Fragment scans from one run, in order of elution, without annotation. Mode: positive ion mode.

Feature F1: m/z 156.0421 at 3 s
[
	156.0420 / 100
	133.9742 / 3
	131.9743 / 32
	130.0627 / 14
	115.9642 / 3
	113.9639 / 43
	108.9583 / 3
	90.9482 / 13
	74.0971 / 16
	72.9378 / 22
]

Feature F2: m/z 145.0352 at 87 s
[
	145.0348 / 5
	122.0193 / 100
	120.9809 / 2
	118.0647 / 2
	117.0701 / 3
	104.0086 / 2
	102.9704 / 3
	97.0081 / 8
	84.9601 / 12
	72.0814 / 3
]

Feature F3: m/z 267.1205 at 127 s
[
	267.1200 / 100
	207.1020 / 9
	85.0401 / 15
	84.0809 / 7
	83.9387 / 5
	59.0855 / 6
]

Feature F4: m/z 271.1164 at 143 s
[
	271.1170 / 100
	194.0634 / 11
	152.8052 / 7
	138.0915 / 8
	124.1261 / 6
	86.0969 / 13
	84.0810 / 7
	79.9900 / 7
	70.0657 / 18
]

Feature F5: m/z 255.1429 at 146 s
[
	255.1421 / 100
	195.1110 / 21
	83.0220 / 9
]

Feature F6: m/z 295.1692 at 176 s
[
	277.1417 / 8
	267.1373 / 15
	250.1682 / 16
	249.1638 / 100
	221.1320 / 10
	220.1250 / 9
	209.1325 / 14
	207.1173 / 15
	193.1015 / 8
	70.0660 / 7
]

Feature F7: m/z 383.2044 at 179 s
[
	383.2043 / 100
	301.1548 / 24
	291.0385 / 7
	180.1022 / 9
	139.0988 / 6
	86.0971 / 18
	84.0814 / 8
	72.0817 / 10
	70.0660 / 11
]

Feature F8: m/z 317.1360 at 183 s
[
	317.1358 / 100
	299.2008 / 9
	299.1668 / 3
	253.1940 / 7
	149.0599 / 3
	147.1165 / 4
	119.0856 / 3
	95.0861 / 4
	84.0812 / 4
	70.0659 / 3
]

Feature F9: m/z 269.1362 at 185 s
[
	269.1353 / 100
	251.1801 / 9
	169.1008 / 7
	159.1167 / 10
	147.1170 / 8
	145.1015 / 9
	133.1006 / 7
	112.0762 / 7
	93.0707 / 7
	84.0815 / 8
]

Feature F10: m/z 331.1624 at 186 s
[
	331.1610 / 100
	313.2156 / 6
	313.1794 / 9
	285.1860 / 9
	267.1742 / 10
	149.0593 / 6
	145.1009 / 6
	123.0442 / 6
	107.0856 / 6
	95.0858 / 8
]

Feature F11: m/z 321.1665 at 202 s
[
	321.1670 / 100
	303.1652 / 8
	196.0971 / 8
	168.1014 / 8
	147.1164 / 7
	141.8421 / 6
	119.0856 / 8
	95.0863 / 11
	95.0497 / 9
	67.0548 / 6
]

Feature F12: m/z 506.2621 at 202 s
[
	506.2585 / 100
	152.1156 / 6
	140.0684 / 7
	129.8875 / 6
	86.0969 / 22
	72.0813 / 7
	70.0657 / 8
]

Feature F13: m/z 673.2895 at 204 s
[
	673.2870 / 5
	597.4510 / 3
	548.2105 / 4
	510.7155 / 3
	345.1751 / 12
	344.1729 / 100
	343.1654 / 36
	285.1595 / 8
	126.0915 / 4
	86.0967 / 5
]

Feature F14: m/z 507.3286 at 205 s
[
	507.3291 / 100
	462.5286 / 4
	434.8160 / 4
	137.0969 / 4
	86.0969 / 14
	84.0812 / 4
]

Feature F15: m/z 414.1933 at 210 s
[
	414.1927 / 27
	397.1681 / 9
	326.1498 / 5
	325.1463 / 100
	315.1977 / 5
	261.1296 / 5
	247.1696 / 7
	229.1583 / 9
	180.1018 / 17
	70.0657 / 6
]

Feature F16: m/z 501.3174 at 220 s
[
	501.3175 / 100
	476.6657 / 6
	319.0195 / 5
	134.0872 / 5
	86.0968 / 9
	72.0814 / 6
]

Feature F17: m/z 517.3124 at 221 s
[
	517.3155 / 100
	501.4068 / 5
	499.3029 / 7
	430.3318 / 8
	283.9324 / 5
	204.0255 / 5
	170.1955 / 5
	130.0502 / 5
	86.0969 / 7
	72.0814 / 7
]

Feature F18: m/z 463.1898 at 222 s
[
	463.1888 / 100
	446.3279 / 12
	265.7081 / 6
	180.1018 / 9
	123.1171 / 8
	119.0858 / 7
	109.1012 / 7
	99.0806 / 7
	93.0703 / 6
	86.0966 / 7
]

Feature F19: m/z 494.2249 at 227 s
[
	494.2249 / 66
	431.7429 / 6
	430.2951 / 9
	369.1387 / 5
	313.1528 / 10
	204.0458 / 5
	202.0839 / 100
	147.0651 / 6
	86.0969 / 10
	70.0661 / 7
]

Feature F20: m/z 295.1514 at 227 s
[
	295.1503 / 100
	231.1738 / 11
	230.1620 / 11
	222.0208 / 9
	121.1011 / 9
	108.0529 / 8
	107.0857 / 8
	107.0493 / 15
	105.0703 / 10
	93.0703 / 8
]

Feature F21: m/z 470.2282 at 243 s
[
	452.3063 / 3
	346.1464 / 11
	345.1439 / 100
	327.1335 / 3
	229.1548 / 3
	180.1016 / 5
	173.1326 / 4
	109.1013 / 5
	95.0861 / 4
	84.9936 / 2
]

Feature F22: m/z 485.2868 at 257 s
[
	485.2820 / 100
	467.2756 / 16
	298.1527 / 8
	226.2813 / 7
	183.1166 / 11
	180.1014 / 9
	161.1331 / 10
	140.0692 / 8
	107.0857 / 10
	95.0859 / 8
]

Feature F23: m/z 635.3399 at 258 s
[
	412.5031 / 3
	332.1671 / 11
	331.1624 / 100
	327.1671 / 14
	217.8373 / 3
	206.0789 / 14
	204.0629 / 12
	202.0838 / 47
	148.0734 / 16
	140.0683 / 10
]

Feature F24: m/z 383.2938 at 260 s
[
	383.2972 / 100
	213.1640 / 22
	159.1167 / 28
	145.1011 / 29
	135.1171 / 22
	129.0910 / 20
	119.0857 / 19
	109.1013 / 20
	107.0858 / 22
	95.0857 / 36
]

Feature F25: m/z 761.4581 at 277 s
[
	618.7269 / 3
	431.2748 / 6
	430.2643 / 4
	429.2586 / 12
	356.1903 / 8
	355.1875 / 100
	354.1753 / 8
	353.1721 / 37
	337.1774 / 33
	135.0076 / 3
]

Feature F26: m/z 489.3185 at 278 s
[
	489.3175 / 100
	482.9688 / 7
	471.3066 / 17
	454.2434 / 7
	219.0840 / 7
	133.1006 / 8
	121.1013 / 9
	109.1009 / 7
	107.0857 / 10
	84.0807 / 6
]

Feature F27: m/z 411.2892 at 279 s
[
	411.2860 / 100
	211.0939 / 25
	159.1166 / 19
	157.1010 / 25
	147.1171 / 16
	145.1010 / 19
	109.1014 / 21
	107.0855 / 19
	105.0704 / 19
	95.0859 / 26
]

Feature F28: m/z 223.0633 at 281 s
[
	223.0631 / 100
	208.1245 / 23
	195.1173 / 21
	181.1017 / 19
	159.1167 / 14
	119.0494 / 15
	109.1012 / 14
	95.0861 / 18
	81.0704 / 24
	56.9656 / 20
]

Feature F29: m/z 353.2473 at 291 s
[
	353.2428 / 100
	335.2378 / 47
	317.2258 / 10
	211.1482 / 14
	197.1323 / 8
	183.1166 / 9
	159.1168 / 15
	157.1011 / 30
	145.1011 / 10
	95.0860 / 8
]

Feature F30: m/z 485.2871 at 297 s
[
	485.2818 / 100
	467.2777 / 34
	351.7217 / 15
	251.1790 / 17
	147.1179 / 16
	140.8495 / 15
	121.1013 / 19
	119.0861 / 19
	109.1015 / 21
	81.0704 / 17
]

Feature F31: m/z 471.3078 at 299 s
[
	471.3034 / 100
	211.1473 / 11
	147.1161 / 9
	135.1166 / 9
	133.1008 / 9
	119.0861 / 11
	109.1017 / 12
	107.0858 / 16
	95.0859 / 15
	81.0705 / 12
]

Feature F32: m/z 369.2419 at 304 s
[
	369.2392 / 70
	351.2312 / 37
	333.2219 / 14
	323.2367 / 100
	211.1485 / 14
	209.1325 / 14
	199.1477 / 20
	145.1009 / 34
	109.0649 / 23
	97.0650 / 26
]

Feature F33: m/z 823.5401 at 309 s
[
	756.4906 / 6
	597.1603 / 5
	450.2613 / 12
	449.2574 / 100
	432.2498 / 7
	431.2458 / 40
	415.2783 / 7
	413.2377 / 8
	161.1335 / 6
	81.0705 / 9
]

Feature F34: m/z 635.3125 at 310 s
[
	510.2277 / 16
	456.2181 / 12
	385.1432 / 7
	367.1539 / 49
	350.1479 / 9
	349.1430 / 100
	343.1383 / 7
	331.1348 / 14
	242.0699 / 9
	224.0590 / 23
]

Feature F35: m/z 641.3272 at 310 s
[
	641.3177 / 2
	349.1490 / 13
	338.1525 / 6
	337.1493 / 66
	316.1695 / 2
	315.1675 / 20
	225.0691 / 5
	224.0655 / 100
	213.0695 / 2
	212.0656 / 36
]

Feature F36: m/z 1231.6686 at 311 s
[
	510.2245 / 13
	456.2155 / 10
	385.1425 / 6
	372.1606 / 6
	367.1537 / 37
	349.1431 / 100
	331.1328 / 7
	295.9029 / 4
	242.0698 / 6
	224.0599 / 7
]

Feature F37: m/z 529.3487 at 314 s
[
	511.3388 / 90
	361.2336 / 73
	140.0680 / 100
	138.8389 / 42
	130.1261 / 46
]

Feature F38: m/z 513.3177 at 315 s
[
	345.2400 / 100
	289.1776 / 71
	131.0241 / 56
]

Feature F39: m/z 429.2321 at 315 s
[
	411.3282 / 68
	228.1957 / 56
	147.1170 / 59
	145.1012 / 51
	121.1012 / 91
	109.1016 / 55
	107.0857 / 80
	95.0858 / 100
	81.0705 / 66
	69.0706 / 51
]

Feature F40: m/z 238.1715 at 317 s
[
	238.1713 / 64
	224.1514 / 7
	224.1244 / 31
	223.1481 / 100
	215.1192 / 39
	206.1136 / 22
	197.1093 / 8
	187.1058 / 5
	95.0860 / 4
	56.9655 / 10
]

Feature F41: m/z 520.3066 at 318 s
[
	520.3040 / 100
	487.3977 / 6
	78.0588 / 4
	77.1105 / 4
	64.0003 / 4
]

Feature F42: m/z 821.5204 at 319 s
[
	746.4995 / 7
	707.6546 / 8
	448.2457 / 15
	447.2422 / 100
	429.2318 / 20
	363.9968 / 7
	193.8576 / 9
	185.0408 / 7
	137.8536 / 6
]

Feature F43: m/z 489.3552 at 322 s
[
	489.3610 / 100
	307.3220 / 7
	255.2366 / 6
	227.1728 / 6
	147.1175 / 9
	132.1019 / 7
	109.1016 / 8
]

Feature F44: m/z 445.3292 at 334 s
[
	445.3289 / 100
	409.3098 / 8
	189.1266 / 6
	161.1317 / 6
	149.1323 / 5
	149.0962 / 12
	145.1012 / 7
	109.1014 / 7
	107.0862 / 7
	95.0859 / 10
]

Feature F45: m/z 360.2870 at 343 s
[
	360.2881 / 100
	162.1358 / 47
	136.1203 / 56
	135.1168 / 47
	110.1048 / 52
	109.1015 / 58
	107.0859 / 49
	96.0893 / 48
	95.0860 / 66
	81.0705 / 69
]

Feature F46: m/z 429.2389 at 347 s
[
	429.2358 / 100
	411.3645 / 11
	275.1634 / 10
	151.0756 / 16
	149.0964 / 12
	147.1164 / 10
	145.1010 / 12
	107.0862 / 13
	95.0860 / 11
	81.0705 / 17
]

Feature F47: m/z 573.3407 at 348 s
[
	573.3421 / 11
	327.1678 / 37
	316.1708 / 7
	315.1675 / 65
	281.1639 / 5
	223.9254 / 3
	203.0868 / 6
	202.0838 / 100
	148.0733 / 22
	146.0579 / 19
]

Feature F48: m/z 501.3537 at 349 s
[
	501.3570 / 100
	459.3464 / 6
	386.1176 / 8
	363.4004 / 7
	107.9673 / 11
	95.0854 / 7
	55.0598 / 5
	52.0004 / 6
]

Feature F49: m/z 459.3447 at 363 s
[
	459.3455 / 100
	437.8419 / 4
	423.3242 / 6
	165.0917 / 6
	147.1169 / 5
	133.1009 / 5
	121.1012 / 7
	109.1022 / 5
	95.0859 / 7
	83.0863 / 6
]

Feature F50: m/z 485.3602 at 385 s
[
	485.3648 / 100
	250.8686 / 5
	152.8869 / 5
	100.9091 / 5
	80.9482 / 19
	69.0816 / 4
]

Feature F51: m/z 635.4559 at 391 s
[
	591.4802 / 6
	481.5837 / 5
	453.1889 / 5
	356.2183 / 8
	355.2152 / 84
	355.1716 / 7
	338.2072 / 8
	337.2048 / 100
	334.0249 / 5
	319.1936 / 33
]

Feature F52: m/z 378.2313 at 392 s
[
	378.2315 / 9
	360.2202 / 5
	356.2193 / 5
	355.2155 / 75
	338.2075 / 12
	337.2048 / 100
	319.1943 / 43
	261.1006 / 7
	243.0899 / 15
]

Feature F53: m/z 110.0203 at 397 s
[
	97.0101 / 11
	96.0097 / 20
	88.0047 / 9
	87.0045 / 100
	81.0706 / 9
	77.9993 / 4
	72.9379 / 5
	69.0706 / 4
	67.9355 / 4
	67.0550 / 24
]

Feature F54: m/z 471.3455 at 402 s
[
	471.3521 / 45
	430.3009 / 92
	429.2977 / 100
	317.9240 / 8
	222.0992 / 7
	199.9784 / 7
	199.7849 / 6
	153.1768 / 7
	51.9425 / 4
]

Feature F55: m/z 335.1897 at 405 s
[
	335.1883 / 100
	88.8792 / 6
	56.9656 / 8
]

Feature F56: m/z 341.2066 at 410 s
[
	341.2065 / 100
	323.2736 / 13
	175.1107 / 6
	161.1316 / 6
	145.1024 / 6
	135.1171 / 8
	121.1016 / 7
	95.0860 / 6
	93.0700 / 6
	81.0705 / 10
]

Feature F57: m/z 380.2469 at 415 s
[
	380.2463 / 6
	375.2407 / 6
	375.1852 / 16
	357.2317 / 59
	357.1755 / 12
	340.2243 / 8
	339.2206 / 100
	321.2104 / 28
	80.9483 / 8
	66.8892 / 5
]

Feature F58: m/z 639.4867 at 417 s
[
	639.4907 / 3
	393.1962 / 5
	380.2463 / 6
	375.2408 / 13
	358.2343 / 7
	357.2310 / 82
	340.2235 / 10
	339.2205 / 100
	322.2131 / 3
	321.2096 / 31
]

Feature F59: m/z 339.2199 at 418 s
[
	339.2211 / 100
	321.2110 / 35
	115.0846 / 4
	89.8973 / 5
	56.9654 / 4
]

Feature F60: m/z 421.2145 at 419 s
[
	416.2097 / 17
	394.1992 / 7
	393.1948 / 100
	375.1846 / 6
	357.2304 / 12
	339.2202 / 16
	236.0127 / 5
	190.7969 / 6
	129.9193 / 5
]

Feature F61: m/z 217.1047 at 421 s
[
	217.1043 / 100
	157.0251 / 8
	136.1819 / 6
	95.9082 / 6
	93.0066 / 6
	90.9773 / 6
	80.9483 / 17
	77.8896 / 5
	57.9766 / 5
]

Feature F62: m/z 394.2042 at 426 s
[
	372.1902 / 9
	371.1881 / 100
	369.1733 / 11
	353.1780 / 14
	351.1603 / 10
	349.1409 / 9
	199.1463 / 8
	175.7982 / 7
	154.0173 / 6
	108.9415 / 7
]

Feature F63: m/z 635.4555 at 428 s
[
	635.4554 / 9
	622.7544 / 2
	378.2334 / 4
	374.2287 / 2
	373.2261 / 19
	356.2195 / 10
	355.2155 / 100
	338.2096 / 2
	337.2048 / 28
	161.8832 / 2
]

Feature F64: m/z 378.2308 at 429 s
[
	378.2309 / 6
	373.2279 / 21
	356.2175 / 8
	355.2159 / 100
	337.2053 / 37
	331.7326 / 3
	148.9139 / 3
	112.0783 / 3
	98.9144 / 3
	67.9284 / 3
]

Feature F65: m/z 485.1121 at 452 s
[
	485.1118 / 100
	223.9945 / 5
	220.7593 / 5
	200.0300 / 5
	171.1604 / 4
]

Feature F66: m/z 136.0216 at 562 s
[
	136.0216 / 100
	108.0558 / 3
]

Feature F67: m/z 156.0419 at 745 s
[
	156.0420 / 73
	132.9753 / 7
	131.9742 / 59
	130.0632 / 8
	114.9675 / 7
	113.9639 / 100
	108.9584 / 9
	90.9481 / 27
	74.0971 / 11
	72.9377 / 73
]

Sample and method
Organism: Rattus norvegicus
MS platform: Q Exactive
Preparation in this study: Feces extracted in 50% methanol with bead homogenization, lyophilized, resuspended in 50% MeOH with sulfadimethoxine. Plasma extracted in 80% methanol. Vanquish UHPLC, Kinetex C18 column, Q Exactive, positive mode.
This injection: time: time point 2; method: C18 reverse phase, positive mode, Q Exactive; material: feces; treatment: control diet; latitude and longitude as deposited: 42.06 N, 87.67 W; extract: methanol-water methanol-water (1:1); strain: Sprague Dawley
Study: ONR Primary - Stool and Plasma
